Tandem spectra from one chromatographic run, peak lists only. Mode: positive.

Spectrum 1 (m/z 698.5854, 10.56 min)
WEAK:
95.0885,109.1046,112.1327,121.1021,135.1154,141.0884,163.1526,165.1608,217.1972,261.2460,263.2400,283.2672,311.2633,340.2933,365.2634,383.3152,407.3213,409.3290,516.4657,575.4945,638.4340
MEDIUM:
266.2863,279.2652,338.2786,364.2582
STRONG:
184.0741,339.2869
VERY STRONG:
337.2744

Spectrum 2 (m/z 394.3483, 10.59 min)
WEAK:
106.0601,135.1047,145.0662,206.9776,252.1703,279.1545,282.2249,295.1173,322.2538,323.2559,375.2220
MEDIUM:
134.0985
VERY STRONG:
394.3468

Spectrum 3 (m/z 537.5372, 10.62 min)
WEAK:
144.1016,206.0810,230.1906,255.2476,299.2273,378.2849,420.3306,449.3235
MEDIUM:
281.2944,283.2780,299.3030
VERY STRONG:
282.2799

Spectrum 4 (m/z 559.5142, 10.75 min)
WEAK:
99.0830,124.0902,139.0861,159.0789,209.1218,277.1117,307.1604,391.2103,503.3040,557.5020
VERY STRONG:
559.5124

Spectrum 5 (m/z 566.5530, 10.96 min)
WEAK:
97.1051,111.1147,124.0842,149.0608,162.1361,193.0903,206.1956,211.0596,236.2469,252.2661,253.2643,275.0637,299.3098,312.3381,314.1541,377.2249,434.2870,548.5208,563.3165
MEDIUM:
265.2740,282.2729,283.2824,284.2939,310.3078
VERY STRONG:
264.2694

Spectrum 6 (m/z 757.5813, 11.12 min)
WEAK:
124.9993,185.0752,363.2875,551.4935,571.4698,575.5023,614.5582,615.5626,695.4628,696.4623,754.5534
MEDIUM:
146.9832,337.2748
VERY STRONG:
184.0737

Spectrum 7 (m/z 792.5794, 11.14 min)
WEAK:
605.5532,733.5149,734.5154,735.5241,736.5174,788.6136,789.6011
MEDIUM:
185.0769,792.5769
VERY STRONG:
184.0724

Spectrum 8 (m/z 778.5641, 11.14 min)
WEAK:
107.0858,111.1271,135.1156,199.1487,203.1810,269.2299,308.2866,363.2903,387.2817,392.3054,393.2982,465.3049,723.4756,723.5153,732.5033,734.5007,774.5192,774.6126,775.5165,776.4974,776.5622
MEDIUM:
185.0746,337.2773,361.2731,385.2743,389.3019,733.5028
VERY STRONG:
184.0718

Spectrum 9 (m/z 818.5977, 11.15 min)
WEAK:
124.9958,309.2701,310.2880,313.2593,335.2205,339.2783,349.1749,369.0159,369.2553,389.2221,552.4537,631.5093,633.4954,656.5919,756.4788,757.9439,758.5197,760.5393,797.2376,814.7386,815.5071,815.6394,818.5872
MEDIUM:
185.0763,757.5213,759.5087,816.5839
VERY STRONG:
184.0720

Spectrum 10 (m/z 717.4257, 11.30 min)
WEAK:
184.1166,185.0805,337.2740,339.2904,498.2798,499.2802,578.5233,714.5484,717.4179
MEDIUM:
577.5197
STRONG:
497.2805
VERY STRONG:
184.0741

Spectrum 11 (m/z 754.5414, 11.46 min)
MEDIUM:
97.1057,105.0701,133.1049,164.9944,307.2966,361.2742,362.2788,363.2879,364.2669,389.3075,392.3002,549.4759,572.4772,573.4898,611.5432,613.5523,695.4590,696.4559,697.4772,709.3832,752.5538
STRONG:
184.0742,337.2729,571.4682,710.3774,711.3787
VERY STRONG:
146.9822,754.5352

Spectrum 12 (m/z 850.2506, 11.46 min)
WEAK:
95.0491,224.0677,227.0396,295.1194,360.0415,788.5675,848.6530
MEDIUM:
223.0642,225.0643,266.9962,281.0515,285.0102,297.0836,301.0587,356.0670,357.0663,372.0972,429.0924,430.0830,446.1297,447.1116,503.1193
STRONG:
184.0739,299.0615,359.0272,445.1186
VERY STRONG:
355.0690,371.1000

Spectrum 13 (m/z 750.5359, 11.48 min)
WEAK:
121.0994,307.3123,339.2806,363.2890,364.2597,389.3006,392.2919,549.4910,571.4847,587.5369,607.5549,695.4694,705.4814,707.4973,709.5141,710.3771,747.4941,747.6019,748.5221
MEDIUM:
164.0096,185.0755,361.2705,385.2737,606.5504,709.3748,711.3814,750.5376
VERY STRONG:
184.0728

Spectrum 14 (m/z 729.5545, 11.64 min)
WEAK:
146.9813,185.0770,338.2697,340.2822,523.4768,545.4536,587.5351,729.5533
MEDIUM:
337.2742,339.2878
VERY STRONG:
184.0738

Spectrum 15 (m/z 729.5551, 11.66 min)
WEAK:
111.0796,338.2733,340.2859,390.2722,392.2906,523.4980,542.4839,545.4482,586.5209,668.4938,669.4562,670.4427,726.5431,729.5615
MEDIUM:
146.9822,337.2741,339.2868
VERY STRONG:
184.0739

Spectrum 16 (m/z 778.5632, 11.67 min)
WEAK:
133.0991,282.0559,416.3227
MEDIUM:
86.1030,140.1493,184.1126,339.2780,355.0711,361.2678,372.1073,387.2868,388.2912,390.3055,597.4805,598.4819,600.4989,639.5614,721.4761,723.4857,732.5161,733.5087,774.5236,775.5416,775.6488,776.5506
STRONG:
146.9816,599.4965
VERY STRONG:
184.0732

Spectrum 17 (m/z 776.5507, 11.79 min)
WEAK:
109.1080,120.9636,135.1145,137.1354,143.0857,186.0724,356.0596,387.2857,389.3035,390.3023,420.3294,427.2812,589.4933,589.5461,631.5442,633.5247,635.5215,637.5658,698.4651,736.5361,743.5535,766.5635,768.5919,773.6315,774.4158,774.5038
MEDIUM:
385.2780
VERY STRONG:
184.0732

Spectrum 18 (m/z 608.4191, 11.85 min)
WEAK:
111.0906,117.9797,123.1151,179.0670,250.1418,255.2328,266.2794,268.3025,287.3176,305.1303,340.3710,589.3888,590.7404,605.4809,605.5696,606.3931
VERY STRONG:
608.4154

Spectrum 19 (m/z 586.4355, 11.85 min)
WEAK:
213.1127,251.0831,261.2546,264.2712,309.1095,474.3869,475.4089,476.3256,477.3195,583.5312
MEDIUM:
135.1174,362.1936,419.2455,475.3128,531.3660
STRONG:
418.2521,530.3705
VERY STRONG:
474.3081

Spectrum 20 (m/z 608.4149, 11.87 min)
WEAK:
125.1360,151.0725,165.1170,181.0858,207.1341,247.2394,275.1560,283.2635,309.3158,325.3263,327.3282,339.1789,340.3542,391.3059,435.3345,460.3357,533.2979,550.4077,591.6382
MEDIUM:
268.2988
VERY STRONG:
608.4138

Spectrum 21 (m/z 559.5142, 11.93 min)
WEAK:
179.1862,241.1490,313.1902,373.2057,502.3449,543.4214
MEDIUM:
247.1759,557.4845
VERY STRONG:
559.5104

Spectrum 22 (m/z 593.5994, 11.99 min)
WEAK:
179.0730,213.1056,270.2787,311.2497,323.1422,326.2884,340.3501,349.2336,477.2724,477.3430,526.2986,536.3280,593.5984
MEDIUM:
234.1256,261.1875,263.1399,309.3257,311.3163,327.3335,590.4755,591.5045
VERY STRONG:
310.3117

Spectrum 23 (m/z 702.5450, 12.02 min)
WEAK:
93.0738,95.0868,121.1036,151.1472,153.1324,261.2220,265.2522,266.2877,327.2552,338.2812,365.2649,373.0903,383.3128,561.5200,562.5279,563.5336,648.3761,699.5125
MEDIUM:
86.0980,279.2743,337.2767,340.2928,364.2581,646.3744,647.3755
STRONG:
184.0742,645.3674
VERY STRONG:
339.2892

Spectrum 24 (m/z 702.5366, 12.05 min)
WEAK:
97.0995,136.1173,163.1466,225.0407,238.1507,265.2514,266.2830,267.2820,280.2700,285.0115,313.2662,364.2574,373.0850,383.3084,549.4825,559.5022,562.5115,647.3718,699.5144,700.5184
MEDIUM:
279.2639,338.2735,340.2888,646.3639
STRONG:
337.2708,645.3665
VERY STRONG:
184.0718,339.2863

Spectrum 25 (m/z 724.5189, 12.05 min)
WEAK:
135.1153,163.1404,249.1118,265.2479,363.1669,363.2791,409.3460,583.4913,585.5159
MEDIUM:
120.9666,146.9792,279.2634,338.2730,339.2829,390.2705,439.2177,441.2281,561.5180,679.4520,680.4579,682.4728,683.4884,722.5032
STRONG:
164.0087,337.2702,681.4760,724.5171
VERY STRONG:
184.0730

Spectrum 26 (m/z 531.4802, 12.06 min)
WEAK:
126.0998,135.0627,137.0566,137.1362,165.1366,205.1551,233.0797,263.1219,275.1136,283.2629,373.2785,432.3857,513.3850,529.4478
MEDIUM:
487.3886
VERY STRONG:
531.4852

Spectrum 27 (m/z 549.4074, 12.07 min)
WEAK:
99.1154,111.0085,120.0087,123.0422,127.1144,211.2034,234.1607,300.3124,321.1990,378.2690,411.3476,440.3698,441.3799,461.3618,547.4750
MEDIUM:
95.0866,155.1443,271.1960,293.1635,300.2181,327.2495,355.2772,383.3211,462.3666,481.2673
STRONG:
299.2183,439.3716
VERY STRONG:
549.4030

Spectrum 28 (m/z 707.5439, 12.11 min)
WEAK:
86.0956,184.1094,184.1335,206.0794,301.0580,339.2898,340.2900,421.2800,477.3248,496.2616,527.4709,563.5364,564.5324,680.4707,704.5648,707.5374
MEDIUM:
705.5677
VERY STRONG:
184.0738

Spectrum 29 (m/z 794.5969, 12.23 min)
WEAK:
97.1038,98.1078,150.1011,153.1291,176.9866,181.1694,185.0766,214.1368,305.2448,309.2725,588.5427,590.5463,591.5798,605.5457,611.5226,653.5451,655.5643,731.8365,736.5244,737.5322,749.5117
MEDIUM:
146.9832,733.5079,734.5199,735.5287,792.5889,794.6019
VERY STRONG:
184.0734

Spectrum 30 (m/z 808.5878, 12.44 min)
WEAK:
337.2719,403.1998,603.5598,605.5475,629.6282,681.5347,682.5123,744.5400,745.4913,747.4940,747.5568,782.5950,804.6453
MEDIUM:
101.0742,208.0014,623.5222,627.5457,748.5178,749.5155,750.5057,752.5387,804.5401,806.5732
STRONG:
146.9834,625.5139,751.5229,808.5820
VERY STRONG:
184.0757

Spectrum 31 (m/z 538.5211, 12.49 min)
WEAK:
111.0806,236.2363,249.1294,256.2624,267.2798,283.2812,284.2881,389.2291,536.5821
MEDIUM:
252.2662,265.2709
STRONG:
282.2772
VERY STRONG:
264.2691

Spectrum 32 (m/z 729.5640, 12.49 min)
WEAK:
111.0840,113.1392,121.1011,123.1115,135.1206,146.9875,247.2634,307.2972,319.2270,340.2944,359.2249,390.2828,392.2958,494.3317,545.4446,547.4499,585.5358,589.5449,590.5569,591.5862,669.4769,685.5954,726.5454
MEDIUM:
338.2776,729.5621
STRONG:
337.2753,339.2890
VERY STRONG:
184.0737

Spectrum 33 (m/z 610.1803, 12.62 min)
WEAK:
266.9977,269.9836,286.0265,301.0523
MEDIUM:
149.0437,167.0510,168.0548,221.0822,222.0924,225.0408,240.0967,241.0884,268.9784,281.0518,282.0498,300.0637,344.9766,357.0637,373.0754,415.0362,419.9932,490.0422
STRONG:
285.0096,356.0696,400.9890
VERY STRONG:
239.0947,299.0607,355.0656

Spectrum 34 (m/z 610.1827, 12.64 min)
WEAK:
149.0481,168.0590,268.0161,283.2763,300.0641,344.9735,345.9781,346.9826,373.0734,401.9854,415.0288,419.9986,610.1822
MEDIUM:
167.0544,221.0816,240.0969,267.0049,268.9785,281.0482,285.0099,303.0206,357.0655,400.9857,419.0040
STRONG:
239.0959,299.0581,356.0687
VERY STRONG:
355.0693

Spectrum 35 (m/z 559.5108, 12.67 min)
WEAK:
173.1324,182.0829,290.1685,309.1643,310.1898,333.2084,389.2712,503.4102,557.4542,557.4971
MEDIUM:
123.0418,181.0836,219.0976
VERY STRONG:
559.5184

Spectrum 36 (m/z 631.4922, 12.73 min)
WEAK:
109.1065,264.2781,264.3050,282.2742,283.2671,295.1553,300.0635,341.1917,354.2761,355.2895,357.0675,359.0534,375.3181,384.3156,406.2956,501.4829,543.4421,601.6416,629.5729
MEDIUM:
227.2013,251.1219,266.2906,327.2528,349.2401,409.3221,521.4586,522.4504
VERY STRONG:
631.4966

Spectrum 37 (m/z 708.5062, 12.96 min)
WEAK:
128.1541,138.1394,186.0735,212.2148,219.1310,345.2162,357.0706,361.1503,422.2596,493.3104,496.2471,532.3999,551.2776,664.9349,705.5527,706.5445
MEDIUM:
185.0732,552.3276,553.3254,665.4522,708.5065
STRONG:
184.0743,495.2639,608.3950,664.4609
VERY STRONG:
551.3265,607.3874,663.4520

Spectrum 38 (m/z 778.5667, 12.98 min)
WEAK:
185.0792,362.2740,387.2848,607.4135,663.4516,724.4865,732.4807
MEDIUM:
120.9672,135.1239,164.0067,164.9954,184.0729,361.2700,575.5005,577.5305,598.4766,613.5494,635.5352,722.4950,731.4975,733.5220,775.5414,776.5699
STRONG:
599.4977,721.4688,723.4937
VERY STRONG:
146.9817,597.4798

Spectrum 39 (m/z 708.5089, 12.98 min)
WEAK:
185.0793,439.2053,440.2000,497.2758,553.3290,607.4656,609.3932,708.5064
MEDIUM:
496.2740,665.4576
STRONG:
184.0728,552.3282,608.3911,664.4529
VERY STRONG:
495.2630,551.3258,607.3871,663.4466

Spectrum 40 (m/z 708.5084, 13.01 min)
WEAK:
184.0736,439.1979,553.3366,665.4609,708.5127
MEDIUM:
496.2649,609.3949
STRONG:
495.2637,552.3315,608.3928,664.4523
VERY STRONG:
551.3260,607.3881,663.4511

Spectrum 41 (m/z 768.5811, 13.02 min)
WEAK:
101.0756,120.9683,164.0092,185.0803,265.2547,279.2727,561.5172,626.5258,627.5292,629.5516,710.5160,723.4941
MEDIUM:
109.0803,146.9842,707.4971,708.4982,709.5091,766.5688,768.5715
VERY STRONG:
184.0732

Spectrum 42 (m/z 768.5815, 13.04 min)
WEAK:
104.1126,146.9819,164.0057,169.1945,185.0725,279.2720,339.1292,563.5373,583.5143,585.5323,625.5182,629.5364,710.5104,723.5031
MEDIUM:
101.0734,707.4899,708.4968,709.5062,766.5572,768.5848
VERY STRONG:
184.0730

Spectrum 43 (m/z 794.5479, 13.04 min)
WEAK:
98.9863,125.0051,128.1078,129.1068,130.1607,132.1052,146.9796,184.0505,194.9980,301.2671,587.5428,589.5562,609.4048,609.5217,654.5563,665.4520,737.5323
MEDIUM:
551.3315,607.3862,608.3986,664.4578,733.5071,734.5083,735.5211,736.5502,792.5901
STRONG:
663.4510
VERY STRONG:
184.0737

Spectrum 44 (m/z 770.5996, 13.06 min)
WEAK:
109.0781,110.0731,111.0907,185.0786,585.5087,627.5613,663.4418,707.4915,708.4958,710.5178,711.5272,725.5116,731.5141,732.5019,766.5755,767.5696,770.5936
MEDIUM:
709.5114,768.5873
VERY STRONG:
184.0733

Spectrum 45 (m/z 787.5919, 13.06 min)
WEAK:
123.0932,146.9810,185.0761,607.3895,663.4586,784.5797,787.5993
MEDIUM:
125.0827
STRONG:
124.0882
VERY STRONG:
184.0740

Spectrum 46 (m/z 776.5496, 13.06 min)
WEAK:
113.0694,120.9663,164.0102,307.3000,387.2846,392.2888,551.3223,634.5203,637.5801,664.4786,773.5198
MEDIUM:
111.0924,115.0876,146.9811,185.0742,361.2713,575.5029,597.4880,607.3921,608.3970,663.4453,721.4707,731.4974,733.5246,734.5089,776.5424
STRONG:
774.5301
VERY STRONG:
184.0738

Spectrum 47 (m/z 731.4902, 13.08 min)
WEAK:
185.0784,337.2772,338.2781,686.4396,688.4412
MEDIUM:
339.2872,687.4393
VERY STRONG:
184.0740

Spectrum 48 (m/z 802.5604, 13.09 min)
WEAK:
117.0679,133.1066,136.0903,137.0698,139.1256,467.2393,504.3404,601.5242,667.5383,744.7834
MEDIUM:
138.0954,139.0967,143.0840,146.9815,164.0080,185.0762,463.2151,621.4769,623.4997,685.4384,747.4867,757.5063,759.5336,799.6375,800.5663,800.6396,802.5627
VERY STRONG:
184.0731

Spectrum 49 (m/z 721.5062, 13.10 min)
WEAK:
164.0120,185.0750,265.2565,279.2694,496.2788,551.3387,552.3315,577.5236,607.4010,608.3976,663.4495,679.4745,680.4682,681.4865,682.4714,719.5720
MEDIUM:
495.2677,685.4310
VERY STRONG:
184.0739

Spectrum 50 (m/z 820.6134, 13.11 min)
WEAK:
155.0919,158.1343,162.1012,163.1099,164.0051,195.0037,333.3193,473.1672,571.5269,577.5232,619.5945,624.4907,637.5391,680.5967,682.5638,685.4327,686.4445,756.5345,757.4975,818.5986,818.6545
MEDIUM:
759.5355,760.5270,761.5344,762.5373,820.6082
STRONG:
146.9809
VERY STRONG:
184.0741

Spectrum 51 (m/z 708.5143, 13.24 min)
WEAK:
141.1034,185.0779,495.2674,496.2683,552.3423,608.3934,664.4532
MEDIUM:
551.3284,607.3957,663.4502
VERY STRONG:
184.0729

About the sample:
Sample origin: Homo sapiens
Mass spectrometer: maXis
Preparation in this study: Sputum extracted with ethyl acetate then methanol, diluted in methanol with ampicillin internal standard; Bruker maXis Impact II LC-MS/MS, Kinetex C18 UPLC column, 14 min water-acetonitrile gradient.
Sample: material: sputum; clinical group: cystic fibrosis; extract: ethyl acetate and methanol; method: Bruker maXis Impact II, C18 reversed-phase LC-MS/MS
Study: Longitudinal CF Sputum Samples
